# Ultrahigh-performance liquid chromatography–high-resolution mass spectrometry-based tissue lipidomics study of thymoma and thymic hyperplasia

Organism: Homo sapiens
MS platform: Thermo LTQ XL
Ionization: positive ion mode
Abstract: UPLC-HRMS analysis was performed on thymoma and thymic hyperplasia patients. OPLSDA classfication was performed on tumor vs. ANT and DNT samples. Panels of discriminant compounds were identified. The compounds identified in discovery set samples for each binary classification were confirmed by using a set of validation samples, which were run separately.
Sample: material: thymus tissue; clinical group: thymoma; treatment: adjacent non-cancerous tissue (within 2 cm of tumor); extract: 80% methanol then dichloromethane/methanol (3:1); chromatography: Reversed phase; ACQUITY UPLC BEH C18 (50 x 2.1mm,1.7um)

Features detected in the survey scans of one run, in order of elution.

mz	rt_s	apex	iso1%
920.733	930	4.2e3	-
923.806	930	4.1e3	-
907.676	930	4.0e3	-
1180.929	930	3.8e3	-
865.685	930	3.5e3	-
112.050	930	3.5e3	-
679.705	931	9.3e3	-
668.652	931	4.6e3	-
980.845	931	4.5e3	-
1177.809	931	4.0e3	-
710.627	932	5.1e4	36
738.658	932	4.8e4	32
104.534	932	1.4e4	-
101.420	932	1.0e4	-
972.817	932	5.5e3	71
914.814	932	3.6e3	-
228.990	932	3.2e3	-
736.642	933	5.3e4	36
764.673	933	3.9e4	52
875.750	933	7.9e3	-
877.765	933	7.4e3	-
198.700	933	5.9e3	-
872.707	933	5.2e3	-
312.016	933	4.7e3	-
854.742	933	3.2e3	-
791.692	934	9.5e3	-
123.091	934	4.5e3	-
618.263	934	3.8e3	-
109.255	935	5.6e4	-
950.799	935	2.7e4	69
1031.284	935	2.1e4	86
966.809	935	9.2e3	87
1022.299	935	7.5e3	95
1021.297	935	6.9e3	-
983.310	935	6.5e3	-
1036.337	935	5.2e3	80
843.729	936	4.1e4	47
902.778	936	2.4e4	60
982.245	936	1.5e4	-
695.700	936	1.3e4	53
